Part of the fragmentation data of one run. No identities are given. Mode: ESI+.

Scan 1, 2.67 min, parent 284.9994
92.0430 16
108.0367 100
109.0397 6
130.0070 14
132.0033 4
155.9997 87
157.0015 7
184.0596 3

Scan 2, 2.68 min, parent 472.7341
120.0711 41
143.1077 28
158.0795 34
169.1207 65
175.1055 40
197.1127 39
217.1163 37
231.0941 60
242.1306 53
428.2284 100

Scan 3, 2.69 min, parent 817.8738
183.1358 20
241.0620 23
259.0711 20
282.1607 33
342.1031 100
343.1026 20
413.1342 51
431.1420 24
444.2122 41
612.2856 35

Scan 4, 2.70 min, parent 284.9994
92.0428 18
108.0368 100
109.0395 6
130.0065 14
132.0032 4
155.9997 73
157.0017 5
157.9963 3

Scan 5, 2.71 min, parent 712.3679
155.0697 16
187.1295 8
215.1212 11
256.1084 8
284.1018 61
285.1052 8
369.1837 14
397.1763 35
486.2175 100
487.2208 22

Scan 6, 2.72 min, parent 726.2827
129.0925 100
155.9975 25
159.0777 20
201.1043 22
211.1284 21
215.1176 23
226.0998 28
229.1366 25
244.1096 45
284.9979 25

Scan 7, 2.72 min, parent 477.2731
147.1027 14
155.0713 50
199.1670 100
200.1691 14
218.1350 21
227.1599 38
256.1116 17
284.1047 89
331.2115 14
397.1808 30

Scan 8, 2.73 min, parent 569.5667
108.0373 9
110.0642 7
136.0665 5
156.0011 100
157.0033 6
157.9967 4
237.1067 15
285.0017 81
286.0038 8
286.9982 21

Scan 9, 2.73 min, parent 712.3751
136.0660 16
155.0715 31
187.1308 25
215.1249 20
284.1042 98
285.1071 20
369.1871 19
397.1807 51
486.2228 100
487.2262 29

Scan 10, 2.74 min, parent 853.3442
110.0639 30
120.0727 18
207.1093 24
229.1013 18
235.1036 28
237.1080 100
265.0995 88
647.7686 22
795.3052 18
853.3483 30

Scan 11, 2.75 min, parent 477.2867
147.1074 17
155.0752 58
199.1726 100
218.1419 21
227.1666 37
256.1182 22
284.1128 88
331.2190 17
369.1980 17
397.1909 30

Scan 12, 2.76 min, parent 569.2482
108.0411 8
110.0672 5
156.0057 100
157.0078 8
158.0017 3
235.1103 3
237.1138 10
285.0099 64
286.0103 8
287.0067 22

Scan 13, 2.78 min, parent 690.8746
173.1214 24
200.0963 51
201.0803 52
201.1160 33
212.0959 81
218.1078 38
229.1476 100
280.1580 23
325.1738 37
453.2283 23

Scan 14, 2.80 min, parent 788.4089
242.1428 69
259.1685 29
272.1525 100
276.1259 27
370.1977 55
419.2169 59
472.2425 27
489.2674 29
517.2618 81
788.4061 32

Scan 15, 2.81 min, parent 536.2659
104.0505 17
120.0775 56
132.0768 13
147.1079 18
206.0937 41
248.1527 24
251.1142 100
252.1172 14
279.1069 20
446.2475 46

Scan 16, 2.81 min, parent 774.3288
158.0400 37
230.1056 25
231.0553 33
273.0652 34
388.0856 100
389.0895 29
473.1744 33
501.1665 71
502.1705 22
572.2020 38

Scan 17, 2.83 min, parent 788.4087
197.1229 28
242.1437 44
259.1675 24
272.1517 100
276.1257 29
299.1633 22
370.1992 47
419.2176 47
489.2690 28
517.2608 59

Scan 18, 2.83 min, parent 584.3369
101.0678 21
129.0988 28
130.0832 34
147.1093 39
155.0767 32
197.1229 69
215.1330 100
218.1436 66
239.1426 20
284.1147 54

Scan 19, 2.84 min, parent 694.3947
185.1594 75
213.1539 100
226.1472 29
227.0961 36
229.1482 32
283.1674 32
430.2308 33
458.2311 34
490.2537 34
531.7783 40

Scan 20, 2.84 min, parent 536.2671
129.0974 19
133.0815 47
155.0964 19
157.0939 21
173.1232 40
177.1071 27
201.1175 21
229.1485 100
230.1476 21
243.1028 21

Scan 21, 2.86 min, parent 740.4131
200.0986 28
201.1180 33
212.0974 100
242.1439 28
296.1885 64
299.1630 55
325.1788 76
453.2349 40
641.3463 32
726.3945 30

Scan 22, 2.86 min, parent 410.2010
104.0503 19
120.0783 100
130.0624 15
132.0778 20
158.0930 14
203.1141 8
206.0950 47
251.1149 64
252.1196 8
279.1636 14

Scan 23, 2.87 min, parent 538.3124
129.0965 23
133.0804 23
173.1250 31
201.1182 31
203.1347 27
229.1493 100
256.1723 24
284.1197 36
454.3371 33
482.3281 25

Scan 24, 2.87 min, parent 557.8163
110.0691 16
129.0990 23
133.0824 46
177.1063 17
187.1404 55
215.1350 33
216.1413 18
229.1494 100
230.1543 20
261.1556 19

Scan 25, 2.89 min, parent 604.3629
102.0683 29
124.0808 26
133.0875 100
144.0757 26
155.1011 29
159.0937 15
166.0884 13
177.1121 59
221.1416 23
272.1759 24

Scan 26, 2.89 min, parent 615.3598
113.0619 12
129.1038 17
133.0865 100
144.0784 60
155.0980 12
166.0908 19
177.1137 57
178.1190 17
219.1223 15
221.1396 17

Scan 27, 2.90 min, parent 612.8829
124.0809 29
127.0885 21
129.1030 39
133.0872 100
144.0768 37
155.1004 41
177.1131 86
199.1230 26
221.1408 30
463.2444 20

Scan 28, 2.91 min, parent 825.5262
155.0848 8
199.1847 10
227.1804 17
284.1306 47
369.2206 11
397.2163 32
486.2664 100
487.2690 28
599.3531 16
825.5245 17

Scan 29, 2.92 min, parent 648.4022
102.0709 38
124.0828 18
133.0892 100
155.1024 19
166.0937 21
177.1160 44
185.0964 16
201.1266 15
229.1567 17
365.2052 13

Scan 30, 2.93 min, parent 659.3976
129.1046 27
133.0889 67
144.0793 100
155.1042 36
177.1166 81
178.1217 25
181.0999 23
221.1445 37
309.2015 27
319.1158 34

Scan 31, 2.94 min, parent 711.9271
133.0861 60
144.0778 24
166.0892 25
177.1126 35
186.1253 23
212.1047 38
214.1194 100
244.1667 54
325.1874 24
546.8451 27

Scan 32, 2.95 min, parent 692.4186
129.1031 46
133.0872 100
155.0988 41
177.1105 38
240.0979 54
258.1111 49
329.1864 45
357.1777 70
428.2077 40
622.0355 39

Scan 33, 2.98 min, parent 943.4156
199.0980 18
251.1098 20
279.1031 34
318.1504 100
319.1549 16
330.1643 19
461.1989 25
465.2116 23
608.2607 18
626.2715 16

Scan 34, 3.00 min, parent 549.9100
102.0523 53
124.0627 30
133.0662 100
134.0714 16
144.0566 20
155.0766 28
166.0654 16
177.0858 42
196.0569 12
221.1052 20

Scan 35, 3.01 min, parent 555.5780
102.0523 48
124.0635 15
133.0665 100
144.0549 44
147.0162 16
166.0643 18
177.0845 55
232.0951 16
393.1605 15
437.1680 17

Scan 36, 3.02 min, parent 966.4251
201.0889 47
244.1235 88
296.1457 100
314.1510 36
357.1869 38
385.1784 45
513.2128 39
726.2893 43
839.3544 32
966.4222 32

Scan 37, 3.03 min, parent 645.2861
173.0977 25
200.0688 30
201.0868 29
212.0665 55
244.1237 100
296.1446 32
299.1204 33
313.1319 26
325.1316 34
453.1666 23

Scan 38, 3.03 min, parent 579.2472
102.0488 39
120.0608 23
124.0584 63
133.0627 100
144.0533 22
146.0657 33
166.0652 22
177.0817 55
297.1167 20
309.1146 23

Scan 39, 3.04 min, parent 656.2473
120.0696 65
133.0735 66
144.0637 58
175.0735 68
201.1044 67
202.0630 60
203.0660 78
230.0558 87
247.1063 72
260.0817 100

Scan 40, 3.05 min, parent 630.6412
102.0592 43
120.0695 33
124.0691 24
133.0729 100
144.0621 37
166.0742 29
177.0960 99
188.0851 37
210.0909 21
221.1165 28

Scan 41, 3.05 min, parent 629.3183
102.0591 32
133.0736 100
136.0622 18
144.0631 42
155.0833 24
166.0740 43
177.0957 93
188.0846 23
221.1174 35
481.2101 20

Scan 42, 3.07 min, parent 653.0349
102.0642 58
124.0752 61
133.0808 100
146.0875 26
152.0542 14
155.0931 28
166.0829 28
177.1060 50
204.0635 23
221.1289 27

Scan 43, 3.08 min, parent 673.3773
102.0639 42
124.0755 36
133.0804 100
144.0711 56
155.0949 23
159.0869 26
166.0820 39
177.1048 69
188.0951 34
229.1461 51

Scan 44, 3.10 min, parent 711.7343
102.0642 30
124.0767 52
133.0796 100
134.0861 28
144.0709 47
146.0878 30
155.0948 29
166.0815 32
177.1055 85
221.1331 27

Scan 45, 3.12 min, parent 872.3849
143.1138 27
175.0844 39
175.1136 19
203.0774 54
260.0977 100
345.1839 58
373.1773 37
451.2165 23
564.2937 20
793.3574 25

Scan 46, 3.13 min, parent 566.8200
102.0644 90
117.0879 16
124.0750 65
133.0823 100
144.0717 21
146.0879 18
155.0926 15
168.1017 23
177.1056 48
221.1301 17

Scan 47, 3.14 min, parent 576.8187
102.0656 39
111.0700 13
124.0769 44
133.0819 100
134.0839 12
144.0724 20
146.0896 22
155.0932 23
166.0840 13
177.1058 50

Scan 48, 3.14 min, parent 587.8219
102.0639 42
124.0771 30
127.0833 7
133.0815 100
144.0724 14
146.0893 23
155.0947 8
166.0844 13
177.1063 47
221.1302 9

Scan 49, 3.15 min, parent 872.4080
127.0852 32
143.1156 31
175.0883 21
175.1166 25
203.0829 53
260.1036 100
345.1926 56
373.1876 27
451.2274 19
564.3091 21

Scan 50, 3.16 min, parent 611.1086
102.0674 44
117.0904 12
124.0801 48
133.0855 100
144.0750 15
146.0934 26
155.0989 14
177.1102 63
188.1017 11
221.1371 11

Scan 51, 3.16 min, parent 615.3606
102.0675 36
124.0793 28
133.0850 100
144.0762 41
146.0926 22
166.0871 31
168.1056 12
177.1111 48
188.1002 20
221.1340 17

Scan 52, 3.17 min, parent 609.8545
102.0670 38
124.0799 33
133.0848 100
134.0880 9
144.0734 14
146.0925 41
155.0974 11
168.1056 11
177.1107 54
221.1377 18

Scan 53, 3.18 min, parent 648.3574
102.0632 26
124.0751 46
133.0798 100
144.0699 27
146.0865 23
166.0809 15
168.0996 10
177.1034 50
178.1072 10
221.1290 13

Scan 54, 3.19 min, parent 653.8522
102.0631 47
124.0746 48
133.0802 100
144.0694 17
146.0864 20
155.0920 14
166.0820 16
177.1037 51
188.0919 14
221.1266 16

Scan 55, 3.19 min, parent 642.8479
102.0630 36
124.0744 30
133.0797 100
134.0843 11
144.0706 12
146.0854 23
155.0925 13
166.0806 14
177.1030 59
221.1279 20

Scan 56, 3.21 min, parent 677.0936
102.0587 49
124.0692 34
133.0736 100
144.0643 15
146.0802 24
155.0843 17
166.0757 14
177.0959 49
188.0829 9
221.1166 18

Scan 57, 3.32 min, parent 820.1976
102.0623 37
124.0743 44
133.0787 100
144.0682 13
146.0861 36
155.0900 20
166.0803 12
168.0969 14
177.1026 59
221.1261 21

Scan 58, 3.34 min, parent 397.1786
141.0192 12
142.0293 17
168.0281 22
203.9985 100
204.9710 12
205.0015 27
219.9919 66
221.9883 27
267.9517 19
269.9443 34

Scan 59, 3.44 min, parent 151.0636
90.9036 5
91.0482 40
92.0522 16
103.0454 46
104.0500 10
105.0626 100
106.0681 13
107.0780 17
133.0557 24
134.0583 5

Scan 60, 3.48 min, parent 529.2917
102.0622 65
111.0678 21
124.0735 30
133.0783 100
134.0834 15
137.0543 17
146.0852 34
166.0796 20
174.0615 22
177.1029 43

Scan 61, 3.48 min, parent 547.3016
102.0618 72
124.0744 44
133.0784 100
134.0806 20
137.0575 14
144.0694 27
146.0860 52
155.0898 22
177.1021 73
233.0558 15

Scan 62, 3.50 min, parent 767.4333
102.0626 38
124.0765 25
133.0804 62
144.0698 100
146.0882 21
177.1040 59
178.1058 21
188.0940 36
207.7792 32
279.8118 21

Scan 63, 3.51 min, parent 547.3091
102.0639 33
124.0762 18
133.0809 100
134.0832 17
136.0739 17
144.0725 33
146.0887 16
175.0880 32
177.1060 40
331.1617 16

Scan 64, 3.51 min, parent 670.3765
124.0781 37
133.0819 94
138.0271 29
144.0706 54
146.0867 56
166.0819 73
177.1069 100
196.0750 31
210.1059 27
221.1287 52

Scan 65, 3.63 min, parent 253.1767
98.0960 8
98.9767 13
109.0650 8
111.0809 7
131.0914 7
133.0984 13
170.0249 8
182.0884 7
189.0143 7
253.1764 100

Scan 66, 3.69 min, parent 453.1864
82.9747 16
133.9794 25
255.0775 17
264.1541 19
272.3121 17
277.2149 16
297.2359 16
361.1006 23
365.2229 17
453.1859 100

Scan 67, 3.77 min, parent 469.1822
114.0958 18
133.0631 78
152.0581 18
221.0382 12
301.1060 13
319.1131 55
320.1083 13
386.0398 12
397.7462 13
469.1805 100

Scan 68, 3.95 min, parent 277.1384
100.9886 5
118.0153 7
130.0728 5
133.0607 7
166.1005 6
173.0449 8
188.9664 6
201.0437 10
213.1263 6
277.1372 100

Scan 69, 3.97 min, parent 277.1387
61.9408 11
110.0712 11
138.9793 12
149.0223 30
152.9430 11
160.0775 11
193.0128 12
195.0923 11
205.1241 13
277.1385 100

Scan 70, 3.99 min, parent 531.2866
110.0691 8
111.0696 8
124.0761 8
146.1254 10
213.0829 11
236.0962 9
277.1380 100
277.1769 11
278.1392 17
279.1510 10

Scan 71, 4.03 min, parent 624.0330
331.9520 2
393.9689 3
415.9703 2
455.9857 3
475.9923 2
477.9866 5
540.0045 13
558.0145 4
622.0281 100
624.0314 3

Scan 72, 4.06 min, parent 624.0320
393.9695 3
415.9710 2
455.9839 2
475.9923 3
477.9870 4
540.0049 12
558.0150 4
622.0281 100
624.0326 3

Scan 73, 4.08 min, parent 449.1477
105.0716 6
133.0647 41
134.0676 11
147.1153 7
163.0144 15
175.0143 12
337.0221 100
338.0258 17
339.0308 5
393.0844 58

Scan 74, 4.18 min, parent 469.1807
129.1009 12
133.0683 16
189.0215 11
238.0386 11
311.0634 13
317.1580 11
319.1192 12
389.7278 13
451.1684 11
469.1836 100

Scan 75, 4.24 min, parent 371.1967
114.0914 18
215.0823 94
233.0933 16
235.1277 17
253.1349 19
255.1138 16
259.1363 18
271.1429 100
353.1806 18
371.1944 96

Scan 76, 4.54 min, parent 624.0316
393.9677 3
455.9857 2
475.9928 3
477.9873 5
540.0045 12
558.0146 4
622.0282 100
624.0312 2

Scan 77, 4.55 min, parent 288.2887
97.0632 10
138.9765 11
168.0186 14
221.2038 14
225.1205 10
227.0992 10
230.0895 10
270.2755 24
271.2799 14
288.2865 100

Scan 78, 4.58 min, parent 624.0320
393.9689 3
413.9746 2
455.9862 3
475.9928 3
477.9870 5
540.0039 12
558.0140 4
622.0282 100
624.0306 2

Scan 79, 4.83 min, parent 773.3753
175.0145 9
231.0774 4
275.0667 5
331.1299 100
332.1328 16
387.1923 76
388.1954 16
389.1974 3

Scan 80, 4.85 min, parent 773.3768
175.0141 9
231.0772 8
275.0651 8
331.1294 100
332.1322 12
333.1310 4
387.1909 79
388.1948 18
389.1973 5
437.1910 6

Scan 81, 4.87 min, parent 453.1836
130.0899 14
160.0936 15
210.1832 20
233.8983 14
257.0373 15
409.1707 31
409.2196 15
410.1725 14
451.2957 15
453.1834 100

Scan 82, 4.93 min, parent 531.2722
107.0852 2
117.0692 2
119.0861 100
120.0888 9
133.0644 16
135.0796 9
263.1264 10

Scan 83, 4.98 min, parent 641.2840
112.9918 25
119.0862 87
233.0735 100
236.0924 28
300.1096 66
319.0876 26
367.1452 79
368.1520 37
434.1826 23
437.1862 31

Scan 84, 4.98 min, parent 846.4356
119.0848 70
135.0799 35
136.0824 7
147.0641 12
281.1359 18
300.1080 7
415.2086 55
416.2131 15
437.1901 100
438.1904 8

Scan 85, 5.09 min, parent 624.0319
393.9691 4
413.9756 2
455.9871 3
475.9933 3
477.9875 5
540.0043 13
558.0141 4
622.0288 100
624.0317 2

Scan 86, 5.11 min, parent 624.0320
331.9524 2
393.9701 3
415.9735 2
455.9856 3
475.9912 3
477.9879 5
540.0049 13
558.0150 4
622.0292 100
624.0322 3

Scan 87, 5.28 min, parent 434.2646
135.0789 100
176.9884 55
184.0779 89
210.1876 82
281.1508 57
293.1312 59
303.1165 76
307.1599 57
321.2030 59
406.1191 80

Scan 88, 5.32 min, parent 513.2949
104.1077 40
105.1118 18
146.9815 28
184.0710 11
240.0992 12
311.2560 27
312.2592 13
316.9459 11
457.2288 100
458.2260 17

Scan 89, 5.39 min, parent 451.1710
58.9482 7
107.0876 10
165.0340 9
165.1096 6
207.0350 7
280.2581 8
311.2573 34
312.2571 8
374.1549 7
451.1735 100

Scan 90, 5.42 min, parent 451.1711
184.0787 13
188.9490 12
216.0226 13
221.0510 13
228.9994 14
312.0320 13
312.3199 15
395.9884 13
432.2394 13
451.1709 100

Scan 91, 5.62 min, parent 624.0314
331.9522 3
393.9697 3
413.9761 2
415.9712 2
455.9862 3
475.9933 3
477.9877 5
540.0051 13
558.0135 4
622.0291 100

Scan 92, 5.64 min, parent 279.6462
104.1067 48
112.9909 20
118.9195 21
124.9994 25
136.9312 62
139.0315 23
154.9414 19
162.9459 44
180.9563 40
184.0720 100

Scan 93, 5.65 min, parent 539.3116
104.1073 33
146.9817 20
184.0722 10
319.1924 4
337.2025 4
337.2719 14
473.1974 7
483.2474 100
484.2508 11
502.3233 8

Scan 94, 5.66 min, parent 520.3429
104.1078 30
125.0003 11
166.0625 3
184.0748 100
185.0761 8
258.1089 4
337.2727 4
502.3286 5
520.3400 20

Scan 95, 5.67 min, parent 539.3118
104.1070 56
146.9816 25
184.0727 18
337.2024 9
337.2726 19
439.2144 4
473.1942 8
483.2466 100
484.2487 12
502.3269 8

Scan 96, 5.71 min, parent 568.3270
104.1052 23
124.9961 7
184.0696 100
185.0718 9
258.1046 3
507.2343 8
508.2370 4
550.3174 6
551.3163 4
568.3281 24

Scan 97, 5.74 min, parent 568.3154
104.1026 21
124.9942 7
166.0570 3
184.0653 100
185.0672 7
258.0982 3
550.3046 6
551.3074 2
568.3130 15

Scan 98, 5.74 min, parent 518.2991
104.1026 19
124.9943 8
146.9756 26
184.0654 100
185.0679 5
313.2601 24
314.2622 8
337.2567 4
433.2129 4
459.2273 13

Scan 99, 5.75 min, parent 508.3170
104.1026 17
124.9944 9
155.0039 3
184.0654 100
185.0683 10
325.2600 4
337.2573 14
338.2625 4
490.3079 3
508.3170 13

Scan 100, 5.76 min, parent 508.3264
98.9817 5
104.1046 23
124.9963 7
155.0061 5
184.0687 100
185.0715 7
325.2631 6
337.2647 32
338.2673 8
508.3258 13

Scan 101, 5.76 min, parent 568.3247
91.0530 4
104.1044 24
124.9989 5
166.0564 7
177.1086 5
184.0683 100
185.0718 10
186.0730 5
550.3123 5
568.3252 16

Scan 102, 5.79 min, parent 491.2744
98.9834 21
104.1054 18
133.0686 19
155.0107 47
184.0734 23
184.1113 17
263.2318 21
337.2712 42
426.1379 22
489.3361 100

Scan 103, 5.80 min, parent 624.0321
393.9685 4
413.9759 3
415.9694 2
455.9862 4
475.9912 4
477.9872 5
540.0037 13
558.0148 4
622.0281 100
624.0306 2

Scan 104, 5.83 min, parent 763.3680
184.0724 32
185.0761 3
313.2747 2
372.2018 4
391.1946 2
393.1783 100
393.2885 2
394.1821 27
395.1802 7

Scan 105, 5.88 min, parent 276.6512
104.1077 45
118.9193 27
124.9992 32
136.9330 25
149.0247 30
162.9460 50
180.9540 35
184.0720 100
228.9787 38
258.0143 26

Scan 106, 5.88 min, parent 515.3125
104.1073 31
146.9814 14
162.9461 3
180.9561 3
184.0732 5
313.2727 25
459.2476 100
460.2500 10
478.3289 9
479.3289 3

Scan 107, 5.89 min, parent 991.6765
104.1081 31
184.0747 49
478.3289 19
479.3318 4
496.3434 100
497.0732 5
497.3442 83
498.3453 12
599.4383 4
991.6744 32

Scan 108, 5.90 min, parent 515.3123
104.1073 32
146.9819 16
162.9464 3
184.0726 4
313.2727 22
314.2779 3
415.2207 3
459.2480 100
460.2503 8
478.3277 8

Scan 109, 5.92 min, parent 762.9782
104.1071 100
184.0727 33
313.2738 11
459.2461 35
478.3293 27
485.7741 11
515.3128 24
515.8128 27
518.3205 33
519.3220 10

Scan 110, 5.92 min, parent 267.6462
104.1058 50
112.9915 36
118.9217 51
131.0001 33
136.9316 39
162.9465 60
180.9548 55
184.0726 100
192.9566 31
198.9674 43

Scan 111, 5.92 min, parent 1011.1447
104.1074 38
184.0727 4
459.2462 35
460.2504 7
496.3391 5
510.3563 4
518.3199 100
519.3234 18
520.3237 3
762.9805 3

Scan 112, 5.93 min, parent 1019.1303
104.1070 50
105.1092 14
184.0724 53
459.2468 26
460.2504 15
461.2504 16
496.3378 100
497.3393 43
518.3194 78
519.3226 40

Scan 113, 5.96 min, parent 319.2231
124.9973 23
165.1250 16
184.0751 33
206.1160 77
228.9424 17
256.0242 36
259.0128 16
262.1785 100
263.1822 19
319.2265 45

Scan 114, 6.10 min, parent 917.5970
266.2825 13
284.2935 11
339.2887 100
340.2914 18
438.2963 62
439.2990 13
462.2956 23
480.3069 89
481.3096 24
482.3587 10

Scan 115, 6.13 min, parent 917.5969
266.2824 18
284.2929 13
339.2879 100
340.2914 24
420.2847 12
438.2962 62
439.3000 12
462.2962 28
480.3069 70
481.3098 17

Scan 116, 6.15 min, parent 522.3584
104.1080 32
125.0003 9
166.0626 3
184.0750 100
185.0763 9
258.1096 4
339.2887 6
504.3437 6
522.3566 22

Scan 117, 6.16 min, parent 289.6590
104.1074 25
125.0001 48
184.0736 100
196.9303 37
199.9376 19
206.9269 25
214.9406 30
237.9916 32
240.0978 37
256.0025 51

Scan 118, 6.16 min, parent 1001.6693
104.1074 17
184.0732 25
185.0768 2
480.3435 96
481.3466 25
482.3520 5
504.3424 5
522.3543 100
523.3569 25
524.3600 4

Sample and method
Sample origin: Homo sapiens
Instrument: maXis
Method: organic extract, maXis
Material: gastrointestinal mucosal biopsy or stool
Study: Human dataset
